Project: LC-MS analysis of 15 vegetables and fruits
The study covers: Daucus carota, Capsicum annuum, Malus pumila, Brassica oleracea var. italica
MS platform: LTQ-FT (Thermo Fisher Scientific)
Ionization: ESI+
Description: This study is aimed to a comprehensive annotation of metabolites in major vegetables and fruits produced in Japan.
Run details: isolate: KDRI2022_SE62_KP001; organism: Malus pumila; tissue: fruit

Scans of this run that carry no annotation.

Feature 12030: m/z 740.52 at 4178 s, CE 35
599.52 100

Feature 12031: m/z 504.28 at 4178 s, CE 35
219.13 3
311.22 19
433.34 3
469.32 4
487.15 100

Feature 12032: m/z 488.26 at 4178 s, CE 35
163.01 6
164.13 3
201.08 9
202.16 12
219.14 36
220.23 31
296.28 6
310.49 9
311.29 54
312.23 100
336.38 5
378.36 5
390.34 8
396.32 5
416.33 9
434.37 23
451.29 4
452.42 19
469.62 8
470.33 24

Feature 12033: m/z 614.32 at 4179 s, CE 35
227.30 33
237.07 21
245.39 30
251.25 14
255.08 16
272.57 12
281.25 13
357.11 11
360.03 20
383.75 16
384.61 18
385.39 15
426.32 15
440.42 18
441.27 15
455.24 29
469.22 15
472.18 29
482.45 13
483.26 14
484.32 18
500.55 18
510.46 28
511.16 13
554.28 68
555.17 17
565.19 14
573.13 14
576.74 15
579.25 21
584.46 42
595.00 36
595.94 100
597.07 90
597.99 31
599.22 17

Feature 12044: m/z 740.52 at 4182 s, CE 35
599.50 100
600.61 72

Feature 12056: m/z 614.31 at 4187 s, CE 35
254.11 20
262.91 32
267.02 19
282.07 35
318.02 26
327.72 33
349.54 54
385.78 20
434.06 27
440.09 19
456.11 38
458.12 36
459.29 54
473.44 29
481.75 53
498.26 60
505.72 53
523.81 47
537.64 50
539.47 45
543.47 25
546.73 63
551.08 23
554.09 54
558.99 67
565.12 24
567.84 100
569.50 72
572.81 27
577.95 73
579.04 23
595.37 96
596.17 76
597.07 63
604.82 63
610.81 47

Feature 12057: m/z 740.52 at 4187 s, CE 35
599.51 100
600.51 65

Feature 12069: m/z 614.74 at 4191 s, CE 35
195.22 19
209.02 31
255.98 18
258.06 22
263.09 20
267.12 30
279.01 13
292.13 13
295.20 16
310.40 31
382.53 25
395.12 17
398.47 23
412.55 25
418.83 44
440.26 14
460.31 17
478.11 19
482.68 44
483.37 26
485.25 14
490.70 23
498.11 13
515.89 16
530.62 18
542.28 25
550.63 18
567.88 18
569.16 30
575.62 14
579.00 42
579.64 17
582.15 13
583.43 21
596.15 100
597.15 85

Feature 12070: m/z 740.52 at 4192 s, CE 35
599.52 100
600.52 71

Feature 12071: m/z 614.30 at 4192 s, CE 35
224.19 20
227.12 23
304.33 40
307.41 100
313.02 36
325.09 31
326.34 27
350.76 21
352.02 37
381.60 27
398.19 29
424.51 25
425.79 24
431.19 26
455.56 22
466.41 28
482.53 85
516.98 38
525.35 26
540.31 48
547.03 33
550.38 36
554.49 70
556.29 31
560.29 26
568.19 52
570.53 22
575.70 39
578.40 37
584.15 23
586.20 39
593.37 23
595.60 95
596.75 83
600.06 27
604.37 37

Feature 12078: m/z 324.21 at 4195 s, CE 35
212.03 3
268.12 100

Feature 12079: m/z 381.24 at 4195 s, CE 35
290.66 3
323.19 6
363.32 100

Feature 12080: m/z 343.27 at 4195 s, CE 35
307.27 5
325.21 100

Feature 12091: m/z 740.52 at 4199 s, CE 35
599.52 100

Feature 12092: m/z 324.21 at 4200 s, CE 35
212.09 3
268.15 100

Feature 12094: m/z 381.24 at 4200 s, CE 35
290.37 4
307.19 4
321.03 4
323.22 6
362.62 5
363.24 100
364.22 3

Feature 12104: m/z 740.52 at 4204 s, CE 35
599.56 100

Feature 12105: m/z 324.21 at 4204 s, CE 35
268.15 100

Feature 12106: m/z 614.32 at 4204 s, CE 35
213.75 26
222.19 15
266.05 15
281.06 14
306.50 28
334.33 20
364.44 17
398.46 19
403.30 17
433.99 59
442.55 29
452.56 16
455.21 23
458.24 23
464.18 16
477.17 37
484.58 23
517.14 48
523.88 24
540.07 43
540.86 38
553.31 36
556.23 25
557.53 16
562.66 20
564.81 100
568.71 53
571.44 20
572.77 75
577.74 17
580.45 22
590.48 56
594.03 21
594.79 46
595.94 93
597.25 17

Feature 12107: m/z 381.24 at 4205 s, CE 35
291.01 4
293.17 4
323.26 7
335.22 3
363.24 100
364.24 4

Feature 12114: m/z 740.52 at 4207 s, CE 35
599.53 100

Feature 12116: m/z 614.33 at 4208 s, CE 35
174.89 8
193.96 7
209.98 9
224.33 18
243.01 8
266.82 9
268.31 11
269.21 16
293.31 8
307.52 13
319.10 9
335.29 15
382.60 11
383.66 11
396.73 8
408.49 12
424.65 14
451.94 13
464.35 20
478.40 19
482.42 15
515.22 15
523.90 21
528.59 9
531.30 9
531.98 23
535.73 8
540.61 7
541.84 32
547.01 26
553.95 23
570.37 7
582.10 25
595.76 100
596.46 8
597.46 21

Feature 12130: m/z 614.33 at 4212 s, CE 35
222.19 8
235.24 9
255.40 21
278.06 8
282.89 8
290.38 10
305.05 17
313.39 9
331.35 10
368.37 20
375.13 10
381.20 21
398.26 14
408.40 23
419.09 16
420.11 9
443.17 8
453.37 9
467.35 10
484.32 13
487.89 10
489.55 9
506.29 8
514.39 10
522.64 10
526.14 9
534.21 9
535.69 17
540.01 8
557.38 8
565.90 18
567.54 14
577.93 17
579.14 23
591.02 12
596.21 100

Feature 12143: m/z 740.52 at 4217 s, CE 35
599.51 100
600.52 54

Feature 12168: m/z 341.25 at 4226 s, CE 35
307.21 4
325.20 100

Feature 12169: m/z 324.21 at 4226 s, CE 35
268.14 100

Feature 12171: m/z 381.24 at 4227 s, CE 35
293.24 4
323.24 5
363.28 100
364.39 4

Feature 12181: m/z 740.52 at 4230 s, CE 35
599.48 100

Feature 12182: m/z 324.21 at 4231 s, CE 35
268.13 100

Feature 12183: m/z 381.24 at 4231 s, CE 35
307.16 4
363.21 100
364.11 4

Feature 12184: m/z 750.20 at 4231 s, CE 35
288.09 28
295.12 21
353.26 22
365.39 22
385.44 22
429.10 55
429.88 21
433.34 19
439.54 33
461.47 21
475.07 34
485.30 22
510.39 24
517.47 26
545.35 31
546.18 27
567.25 70
570.56 18
577.39 37
589.91 48
601.71 39
602.90 25
606.79 24
608.54 33
636.19 28
647.45 21
661.26 37
674.89 26
676.59 46
681.84 69
703.39 42
705.70 40
726.62 31
729.50 83
731.44 87
732.15 100

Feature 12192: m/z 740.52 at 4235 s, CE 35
599.53 100

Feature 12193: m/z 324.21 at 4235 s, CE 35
212.13 4
268.16 100

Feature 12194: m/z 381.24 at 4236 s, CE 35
290.58 7
323.17 4
363.25 100

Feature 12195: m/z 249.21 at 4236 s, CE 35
100.81 6
114.84 33
116.93 16
172.93 100
175.00 8
189.11 4
190.95 4
193.17 7
202.96 6
208.11 3
231.00 20

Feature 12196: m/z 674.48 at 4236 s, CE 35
297.18 9
302.47 10
308.33 6
337.22 4
338.51 11
383.38 4
396.26 4
403.77 6
434.05 7
449.05 8
461.37 13
484.30 5
491.47 4
533.28 4
537.26 10
560.47 17
575.26 20
585.94 7
593.15 5
600.48 4
603.23 9
607.26 16
612.87 7
617.70 15
621.24 7
625.41 5
628.02 100
629.02 47
633.17 4
640.01 4
642.47 8
645.01 8
656.39 49
657.09 13
657.93 15
669.88 4

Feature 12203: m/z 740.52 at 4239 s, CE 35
599.48 100

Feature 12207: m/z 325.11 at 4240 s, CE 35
212.11 4
268.14 100
269.15 21
288.88 4
307.18 5

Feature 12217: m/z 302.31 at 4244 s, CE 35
266.26 5
284.27 100

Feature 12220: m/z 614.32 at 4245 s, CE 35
178.04 10
209.03 9
238.00 12
305.20 20
306.19 10
310.20 15
332.21 10
354.24 12
359.09 22
374.61 25
382.47 17
415.42 11
420.27 19
440.48 20
441.39 15
442.14 14
455.27 15
466.21 10
472.34 21
484.33 12
486.00 19
512.44 16
521.10 28
524.09 31
525.70 37
554.78 25
558.41 21
568.41 16
569.52 11
577.27 24
578.33 43
579.57 14
596.01 59
597.01 100
604.80 70
605.99 22
